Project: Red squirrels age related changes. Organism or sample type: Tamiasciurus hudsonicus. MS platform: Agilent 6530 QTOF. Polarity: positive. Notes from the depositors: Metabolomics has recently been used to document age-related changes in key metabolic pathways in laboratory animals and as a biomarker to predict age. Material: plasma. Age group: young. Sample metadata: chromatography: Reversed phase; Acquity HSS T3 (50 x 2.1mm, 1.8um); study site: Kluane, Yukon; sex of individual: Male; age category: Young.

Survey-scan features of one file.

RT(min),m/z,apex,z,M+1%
22.22,259.225,2.5e3,-,-
22.23,507.329,1.0e4,-,-
22.23,373.237,7.4e3,1,24
22.23,431.194,4.2e3,-,-
22.23,713.461,4.0e3,-,-
22.23,169.605,3.1e3,-,-
22.23,921.568,2.6e3,1,65
22.23,475.313,2.6e3,-,-
22.23,600.282,2.6e3,-,-
22.24,483.312,1.1e4,-,-
22.24,353.178,5.9e3,-,-
22.24,301.218,4.6e3,1,33
22.24,297.240,4.5e3,1,30
22.24,294.177,4.4e3,-,-
22.24,552.350,4.2e3,-,-
22.24,424.276,2.9e3,-,-
22.24,532.338,2.8e3,-,-
22.24,319.231,2.4e3,-,-
22.24,97.969,2.4e3,-,-
22.25,551.355,1.0e4,-,-
22.25,292.655,8.3e3,-,-
22.25,505.302,5.9e3,-,-
22.25,437.306,4.9e3,-,-
22.25,116.986,4.9e3,-,-
22.25,705.390,3.8e3,1,45
22.25,481.318,3.4e3,-,-
22.25,182.982,3.4e3,-,-
22.25,301.640,2.7e3,2,46
22.25,391.282,2.5e3,-,-
22.25,385.298,2.4e3,-,-
22.25,141.959,1.3e4,-,-
22.25,331.228,9.5e3,-,-
22.25,333.246,4.1e3,-,-
22.25,357.237,4.1e3,-,-
22.25,167.012,3.8e3,-,-
22.25,126.985,3.7e3,-,-
22.25,590.425,3.6e3,-,-
22.25,485.326,3.2e3,-,-
22.25,158.999,3.1e3,-,-
22.25,465.298,2.6e3,-,-
22.25,350.301,2.5e3,-,-
22.26,529.351,1.2e4,-,-
22.26,145.955,1.2e4,-,-
22.26,365.269,1.2e4,1,24
22.26,99.969,1.1e4,-,-
22.26,140.994,9.0e3,-,-
22.26,595.383,8.9e3,1,43
22.26,689.392,8.4e3,1,44
22.26,347.258,7.6e3,-,-
22.26,471.349,6.5e3,1,40
22.26,305.247,6.2e3,1,28
22.26,142.990,3.9e3,-,-
22.26,344.311,3.4e3,-,-
22.26,875.485,2.8e3,1,62
22.26,386.400,2.7e3,-,-
22.26,110.009,2.5e3,-,-
22.26,335.253,2.5e3,-,-
22.27,329.177,9.8e3,1,24
22.27,639.409,8.7e3,1,41
22.27,396.208,8.2e3,-,-
22.27,263.237,8.1e3,1,23
22.27,683.432,6.9e3,1,52
22.27,504.312,5.0e3,-,-
22.27,101.965,3.7e3,-,-
22.27,561.384,3.4e3,-,-
22.27,169.108,3.2e3,-,-
22.27,634.446,3.1e3,-,-
22.27,678.474,2.8e3,-,-
22.27,340.284,2.7e3,-,-
22.28,416.772,1.6e4,-,-
22.28,275.633,7.9e3,-,-
22.28,592.333,6.1e3,-,-
22.28,727.456,4.7e3,-,-
22.28,425.758,4.0e3,-,-
22.28,586.304,3.5e3,-,-
22.28,581.292,3.0e3,-,-
22.29,297.148,1.3e4,2,33
22.29,727.463,4.1e3,-,-
22.29,598.266,3.8e3,-,-
22.29,526.800,3.3e3,-,-
22.29,517.328,2.9e3,-,-
22.30,770.963,7.7e3,-,-
22.30,771.474,7.7e3,-,-
22.30,523.800,5.7e3,-,-
22.30,770.465,3.9e3,-,-
22.30,478.328,8.3e3,-,-
22.32,990.114,2.9e3,2,71
22.34,971.604,7.9e3,1,61
22.34,775.984,7.5e3,2,73
22.34,975.637,5.4e3,1,61
22.34,298.146,4.8e3,-,-
22.34,611.307,4.4e3,-,-
22.34,537.307,4.3e3,2,62
22.34,494.292,4.2e3,-,-
22.34,778.992,4.1e3,2,94
22.34,655.337,3.9e3,-,-
22.34,516.814,3.5e3,-,-
22.34,784.973,3.4e3,2,72
22.34,275.137,2.5e3,-,-
22.35,787.984,1.0e4,2,84
